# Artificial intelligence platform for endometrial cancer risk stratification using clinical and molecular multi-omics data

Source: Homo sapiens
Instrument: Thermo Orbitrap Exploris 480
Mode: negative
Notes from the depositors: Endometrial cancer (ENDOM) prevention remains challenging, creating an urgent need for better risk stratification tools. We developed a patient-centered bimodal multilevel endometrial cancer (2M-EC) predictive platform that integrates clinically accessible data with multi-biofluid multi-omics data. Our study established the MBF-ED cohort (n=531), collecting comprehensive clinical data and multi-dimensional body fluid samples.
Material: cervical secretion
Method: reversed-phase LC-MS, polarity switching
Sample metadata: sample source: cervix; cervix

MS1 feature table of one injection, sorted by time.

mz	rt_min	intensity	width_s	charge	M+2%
309.156	6.70	2.7e6	5	1	-
297.047	6.70	1.4e6	4	-	-
368.244	6.70	8.8e5	4	1	-
351.145	6.70	8.5e5	4	1	-
231.103	6.70	6.9e5	4	-	-
358.223	6.70	4.8e5	7	-	-
249.098	6.70	3.8e5	5	-	-
610.359	6.70	3.7e5	4	-	-
430.282	6.70	3.1e5	4	-	-
298.047	6.70	2.8e5	3	-	-
115.076	6.71	2.4e6	13	-	-
290.212	6.71	1.2e6	5	1	-
207.139	6.71	6.0e5	5	-	-
409.217	6.71	5.5e5	4	-	-
174.002	6.71	5.0e5	5	-	-
277.181	6.71	4.1e5	5	-	-
172.098	6.71	3.8e5	14	-	-
358.946	6.71	2.8e5	5	-	-
227.165	6.71	2.7e5	4	-	-
319.202	6.71	2.6e5	4	-	-
408.312	6.73	2.1e6	5	1	-
398.283	6.73	1.3e6	5	1	27
173.118	6.73	8.8e5	4	-	-
273.044	6.73	8.4e5	7	1	-
315.181	6.73	8.2e5	4	-	-
428.276	6.73	6.1e5	7	-	-
425.302	6.73	4.2e5	4	-	-
276.943	6.73	3.2e5	5	-	-
904.619	6.74	1.3e6	3	-	-
449.161	6.74	1.1e6	5	-	-
241.144	6.74	9.5e5	5	-	-
215.165	6.74	8.7e5	4	-	-
143.991	6.74	8.6e5	146	-	-
134.047	6.74	7.7e5	100	-	-
321.218	6.74	7.2e5	4	-	-
418.256	6.74	5.6e5	7	-	-
451.317	6.74	2.6e5	4	-	-
623.309	6.75	2.9e6	12	-	-
305.023	6.75	1.6e6	110	-	-
74.025	6.75	1.2e6	72	-	-
103.040	6.75	1.2e6	100	-	-
198.150	6.75	8.0e5	9	-	-
452.136	6.75	5.2e5	3	-	-
166.994	6.75	4.0e5	327	-	-
388.270	6.76	2.2e6	19	-	-
396.227	6.76	1.6e6	3	-	-
127.001	6.76	1.6e6	142	-	-
165.092	6.76	8.6e5	4	-	-
373.010	6.76	8.1e5	33	-	-
350.040	6.76	7.1e5	7	-	-
469.029	6.76	6.0e5	110	-	-
399.249	6.76	4.6e5	5	-	-
347.012	6.76	4.4e5	17	-	-
98.956	6.76	3.8e5	6	-	-
72.009	6.76	3.3e5	17	-	-
355.260	6.76	2.8e5	7	-	-
258.171	6.76	2.7e5	3	-	-
176.929	6.76	2.7e5	13	-	-
410.221	6.77	2.8e6	3	1	40
329.233	6.77	1.2e6	9	-	-
386.254	6.77	1.2e6	4	-	-
348.231	6.77	1.0e6	5	-	-
351.217	6.77	6.6e5	4	-	-
415.263	6.77	6.4e5	5	-	-
546.304	6.77	6.4e5	4	-	-
705.311	6.77	5.8e5	5	-	-
358.212	6.77	5.4e5	4	-	-
353.233	6.77	5.1e5	5	-	-
285.207	6.77	5.0e5	5	-	-
172.958	6.77	3.3e5	9	-	-
158.971	6.77	3.3e5	6	-	-
185.118	6.78	2.5e6	5	-	-
387.026	6.78	1.5e6	106	-	-
393.261	6.78	1.2e6	4	-	-
366.241	6.78	1.2e6	3	-	-
358.260	6.78	9.9e5	5	-	-
497.359	6.78	4.6e5	4	-	-
385.239	6.78	4.1e5	4	-	-
289.180	6.78	3.9e5	4	-	-
328.058	6.78	3.7e5	11	-	-
350.227	6.78	3.4e5	3	-	-
294.244	6.79	2.3e6	5	1	-
139.007	6.79	1.4e6	20	-	-
624.312	6.79	1.0e6	13	1	-
191.108	6.79	9.2e5	3	-	-
117.929	6.79	7.5e5	112	-	-
299.026	6.79	4.1e5	3	-	-
358.994	6.79	3.6e5	40	-	-
285.989	6.79	3.4e5	318	-	-
184.134	6.79	3.0e5	9	-	-
279.006	6.79	2.6e5	13	-	-
282.948	6.79	2.6e5	9	-	-
101.934	6.80	1.8e6	21	-	-
132.923	6.80	1.4e6	25	-	-
200.129	6.80	1.1e6	4	-	-
233.103	6.80	5.3e5	3	-	-
376.269	6.80	5.3e5	6	-	-
397.205	6.80	3.7e5	3	-	-
244.908	6.80	3.6e5	5	-	-
167.108	6.80	2.9e5	6	-	-
